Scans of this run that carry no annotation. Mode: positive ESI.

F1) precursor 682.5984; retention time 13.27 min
<pre>
'413.309': 70
'325.235': 6
'250.991': 4
'151.112': 8
'143.015': 100
'115.021': 30
'73.029': 13
</pre>

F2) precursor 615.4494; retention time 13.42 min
<pre>
'599.436': 89
'581.469': 71
'459.274': 34
'416.258': 90
'415.260': 33
'342.304': 26
'286.914': 81
'265.168': 100
'117.092': 51
'101.115': 40
'89.058': 48
</pre>

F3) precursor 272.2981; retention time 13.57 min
<pre>
'272.295': 100
'231.101': 20
'212.056': 27
'113.098': 15
'104.070': 22
'71.087': 57
</pre>

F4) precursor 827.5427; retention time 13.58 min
<pre>
'810.500': 21
'763.343': 77
'718.018': 58
'553.497': 85
'241.992': 98
'86.097': 100
</pre>

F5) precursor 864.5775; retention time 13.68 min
<pre>
'864.572': 15
'806.573': 10
'804.892': 11
'783.572': 10
'782.572': 100
'723.493': 16
'720.998': 9
'680.976': 10
'638.993': 10
'598.983': 12
'558.912': 23
'516.977': 13
'515.003': 18
'492.954': 8
'474.988': 15
'434.969': 8
'433.004': 28
'392.991': 64
'388.395': 11
'268.997': 52
'228.988': 17
'104.993': 15
</pre>

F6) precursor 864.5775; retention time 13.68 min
<pre>
'864.572': 100
'802.999': 28
'783.989': 9
'783.570': 46
'782.562': 77
'761.009': 10
'722.012': 22
'720.994': 15
'638.994': 28
'619.445': 20
'597.003': 12
'556.992': 57
'517.011': 19
'515.009': 49
'474.990': 50
'434.014': 14
'432.998': 13
'393.050': 17
'388.391': 15
'269.000': 37
'229.989': 10
'86.096': 12
</pre>

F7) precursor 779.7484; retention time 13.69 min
<pre>
'598.991': 5
'597.486': 7
'533.958': 6
'532.960': 8
'516.986': 4
'514.997': 3
'475.995': 10
'451.948': 3
'425.137': 6
'393.925': 7
'392.987': 7
'368.946': 15
'367.172': 4
'362.365': 4
'360.363': 100
'268.995': 3
'228.984': 13
'186.996': 9
'134.999': 22
</pre>

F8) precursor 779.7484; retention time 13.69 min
<pre>
'697.956': 4
'677.664': 10
'615.972': 4
'615.019': 10
'600.956': 7
'598.988': 8
'474.983': 9
'452.227': 11
'433.002': 10
'393.995': 3
'392.980': 5
'361.365': 23
'360.362': 100
'269.195': 2
'268.995': 6
'228.983': 6
'186.996': 4
'64.977': 7
</pre>

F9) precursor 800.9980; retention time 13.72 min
<pre>
'679.016': 14
'597.011': 15
'592.188': 9
'551.500': 5
'550.184': 5
'516.560': 6
'515.008': 62
'433.004': 43
'418.996': 5
'360.264': 6
'351.003': 37
'268.998': 100
'186.995': 34
'64.978': 15
</pre>

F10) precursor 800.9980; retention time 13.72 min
<pre>
'761.016': 8
'697.952': 4
'680.024': 5
'679.012': 23
'597.013': 43
'515.007': 100
'433.005': 61
'431.109': 4
'351.004': 10
'268.998': 42
'186.997': 17
</pre>

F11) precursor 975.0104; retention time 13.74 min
<pre>
'860.969': 27
'817.056': 4
'802.999': 5
'777.994': 5
'763.745': 7
'720.998': 6
'704.194': 8
'696.961': 21
'679.019': 44
'676.251': 6
'654.970': 9
'597.013': 14
'574.964': 4
'557.002': 17
'515.005': 24
'490.970': 20
'433.013': 28
'389.400': 10
'306.976': 12
'271.007': 28
'269.000': 100
'104.993': 28
</pre>

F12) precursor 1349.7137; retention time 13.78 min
<pre>
'1172.997': 19
'1171.035': 12
'1144.918': 9
'1089.041': 17
'1049.020': 20
'1007.027': 13
'967.005': 19
'925.022': 44
'844.024': 19
'843.022': 34
'803.004': 20
'761.016': 19
'720.999': 26
'679.003': 18
'556.997': 28
'515.006': 100
'474.990': 20
'433.003': 26
'350.997': 17
'269.999': 20
'268.998': 56
'186.993': 18
</pre>

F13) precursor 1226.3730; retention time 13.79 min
<pre>
'1090.025': 9
'1049.025': 13
'1009.037': 11
'1007.021': 17
'967.010': 9
'926.017': 12
'925.043': 11
'925.007': 24
'843.012': 45
'828.922': 13
'761.018': 43
'721.001': 22
'679.012': 8
'638.991': 12
'597.009': 18
'515.007': 68
'434.012': 27
'433.003': 100
'392.995': 8
'352.005': 8
'268.997': 33
'186.993': 8
</pre>

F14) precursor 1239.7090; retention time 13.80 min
<pre>
'1089.035': 19
'1008.036': 11
'1007.013': 11
'967.007': 25
'955.508': 31
'926.031': 12
'925.018': 20
'912.003': 10
'885.000': 21
'843.010': 19
'720.999': 38
'681.002': 10
'679.017': 37
'638.994': 18
'597.008': 26
'515.998': 8
'515.005': 100
'474.984': 8
'433.000': 22
'392.988': 21
'350.996': 13
'268.998': 50
</pre>

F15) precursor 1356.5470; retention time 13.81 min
<pre>
'1131.011': 33
'1090.013': 24
'1050.009': 21
'1049.011': 63
'1008.021': 22
'1007.009': 100
'967.000': 42
'926.016': 19
'885.006': 32
'844.029': 34
'843.015': 79
'761.026': 20
'720.997': 34
'679.006': 51
'638.998': 32
'597.004': 41
'556.994': 19
'516.009': 21
'515.011': 30
'432.998': 48
'268.994': 37
'217.100': 21
</pre>

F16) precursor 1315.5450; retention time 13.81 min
<pre>
'1132.016': 18
'1131.012': 25
'1049.012': 27
'1008.986': 18
'1008.022': 63
'1007.026': 38
'967.010': 36
'925.012': 27
'884.994': 45
'843.051': 48
'843.012': 70
'804.008': 16
'802.998': 19
'722.007': 27
'720.995': 56
'679.010': 72
'597.010': 45
'557.988': 41
'515.007': 75
'475.987': 17
'433.006': 67
'268.995': 100
</pre>

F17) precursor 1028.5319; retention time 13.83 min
<pre>
'967.012': 36
'885.007': 40
'843.014': 14
'805.007': 11
'803.001': 19
'782.568': 11
'761.021': 23
'721.001': 91
'679.016': 49
'639.002': 48
'597.009': 24
'556.997': 71
'515.007': 100
'474.992': 30
'434.007': 12
'433.005': 83
'393.989': 17
'392.991': 33
'350.997': 37
'269.999': 14
'268.997': 90
'228.982': 30
</pre>

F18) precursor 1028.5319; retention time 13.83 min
<pre>
'1007.030': 37
'968.010': 22
'967.017': 27
'925.023': 38
'885.009': 32
'844.020': 34
'843.022': 36
'803.003': 39
'761.019': 23
'722.005': 18
'721.008': 36
'679.018': 79
'638.999': 44
'597.015': 68
'556.996': 32
'516.013': 25
'515.007': 100
'474.993': 13
'434.002': 28
'433.002': 70
'392.988': 35
'268.997': 32
</pre>

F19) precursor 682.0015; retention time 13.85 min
<pre>
'516.983': 17
'441.143': 8
'438.962': 7
'436.947': 7
'435.980': 10
'353.985': 8
'352.976': 10
'351.000': 13
'272.008': 8
'271.972': 9
'271.006': 35
'270.037': 9
'270.004': 44
'269.001': 100
'268.974': 8
'229.991': 12
'229.018': 20
'188.971': 15
'188.003': 13
'186.997': 15
'104.996': 13
'64.981': 12
</pre>

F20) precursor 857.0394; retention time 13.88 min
<pre>
'828.002': 16
'775.589': 25
'775.083': 11
'751.525': 17
'706.978': 16
'674.515': 11
'673.504': 15
'653.118': 22
'558.001': 38
'515.004': 24
'500.991': 21
'474.992': 16
'447.021': 14
'446.978': 20
'434.972': 14
'433.000': 100
'381.006': 15
'364.977': 14
'296.996': 19
'268.998': 53
'228.981': 24
'128.956': 13
</pre>

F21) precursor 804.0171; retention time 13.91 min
<pre>
'681.991': 13
'640.973': 16
'640.003': 9
'598.985': 9
'558.968': 14
'557.999': 30
'556.998': 14
'517.982': 9
'516.978': 20
'476.961': 11
'475.998': 37
'474.992': 35
'394.963': 15
'393.992': 58
'392.989': 100
'271.975': 18
'268.997': 52
'229.985': 22
'228.982': 87
'186.996': 24
'104.991': 13
'64.976': 13
</pre>

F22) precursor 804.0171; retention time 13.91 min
<pre>
'763.994': 12
'722.005': 32
'721.004': 29
'639.999': 100
'639.001': 33
'597.005': 23
'558.966': 15
'557.997': 66
'556.995': 56
'516.009': 29
'514.999': 12
'476.987': 13
'475.993': 63
'474.989': 46
'434.971': 12
'433.004': 26
'393.994': 15
'392.986': 42
'269.036': 10
'268.999': 74
'228.982': 15
'186.995': 40
</pre>

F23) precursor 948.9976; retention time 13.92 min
<pre>
'804.900': 12
'802.996': 17
'722.006': 18
'681.984': 17
'598.022': 10
'569.022': 14
'557.030': 15
'556.998': 19
'538.967': 8
'515.005': 27
'474.997': 9
'456.964': 35
'434.008': 22
'433.037': 14
'433.004': 25
'376.015': 14
'299.008': 22
'292.955': 26
'268.998': 100
</pre>

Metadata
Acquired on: 6560 Q-TOF LC/MS
Study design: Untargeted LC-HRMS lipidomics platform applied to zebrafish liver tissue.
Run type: pooled QC
Data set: Lipidomics of zebrafish liver tissues
Tags: lipidomics
Repository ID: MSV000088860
